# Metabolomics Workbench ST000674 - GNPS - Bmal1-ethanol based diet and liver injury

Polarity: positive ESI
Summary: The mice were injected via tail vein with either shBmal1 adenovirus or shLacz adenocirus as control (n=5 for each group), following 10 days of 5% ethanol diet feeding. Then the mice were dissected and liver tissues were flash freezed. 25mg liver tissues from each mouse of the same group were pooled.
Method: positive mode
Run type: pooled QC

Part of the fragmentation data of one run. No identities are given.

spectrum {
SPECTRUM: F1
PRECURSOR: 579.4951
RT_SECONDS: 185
59.065: 4
97.100: 3
323.223: 4
407.378: 4
437.352: 4
459.134: 3
519.164: 5
519.291: 2
519.341: 3
525.463: 4
525.474: 4
543.461: 9
543.483: 12
561.486: 72
579.488: 100
}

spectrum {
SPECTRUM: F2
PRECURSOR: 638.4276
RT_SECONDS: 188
59.062: 13
338.019: 1
518.307: 1
553.259: 1
582.262: 2
593.359: 3
603.507: 1
620.298: 1
621.293: 1
621.317: 7
638.428: 100
}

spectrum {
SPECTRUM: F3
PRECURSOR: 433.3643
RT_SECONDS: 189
107.088: 1
119.084: 3
120.088: 3
177.129: 2
191.072: 1
260.148: 1
307.174: 1
313.279: 3
367.274: 5
373.272: 2
373.292: 12
401.311: 1
416.212: 10
433.364: 100
}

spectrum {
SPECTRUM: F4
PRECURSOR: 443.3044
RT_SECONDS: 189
309.212: 14
323.226: 100
383.247: 14
383.283: 6
}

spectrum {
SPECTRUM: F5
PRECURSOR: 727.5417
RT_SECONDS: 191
309.209: 15
323.226: 16
383.250: 8
443.267: 18
607.497: 22
667.518: 100
727.543: 7
}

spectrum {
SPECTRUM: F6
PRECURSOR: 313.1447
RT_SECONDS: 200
89.066: 3
91.056: 97
149.025: 100
205.086: 38
295.226: 6
313.147: 63
}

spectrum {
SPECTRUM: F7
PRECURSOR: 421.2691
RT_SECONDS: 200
59.066: 4
112.999: 10
146.977: 12
169.027: 100
198.958: 19
225.121: 7
256.998: 60
310.045: 17
314.003: 28
326.046: 24
338.959: 18
344.055: 5
404.148: 25
404.347: 5
421.275: 50
}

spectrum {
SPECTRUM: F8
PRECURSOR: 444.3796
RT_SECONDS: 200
59.064: 54
299.157: 5
311.291: 22
315.174: 19
323.234: 20
324.232: 53
381.378: 11
384.262: 5
399.248: 26
399.263: 16
444.376: 100
}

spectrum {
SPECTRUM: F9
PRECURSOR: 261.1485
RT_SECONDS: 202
96.959: 7
98.976: 100
99.981: 21
140.002: 30
141.001: 11
141.038: 15
143.049: 5
158.986: 7
158.998: 18
159.032: 21
159.999: 15
160.036: 33
178.058: 19
201.023: 6
201.067: 9
219.126: 8
220.104: 5
242.977: 7
}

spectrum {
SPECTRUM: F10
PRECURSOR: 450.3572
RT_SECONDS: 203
59.063: 100
60.066: 9
60.083: 14
88.111: 5
113.058: 5
123.115: 6
149.025: 15
167.065: 14
184.095: 11
279.156: 4
349.241: 9
387.360: 5
391.287: 6
397.345: 4
415.356: 75
433.161: 11
433.312: 4
433.373: 38
}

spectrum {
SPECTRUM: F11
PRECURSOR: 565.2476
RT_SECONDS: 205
141.073: 2
223.057: 6
279.122: 9
453.116: 13
478.194: 2
509.186: 42
565.248: 100
}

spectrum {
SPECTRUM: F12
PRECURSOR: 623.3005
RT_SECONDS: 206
59.065: 12
560.480: 2
623.302: 100
}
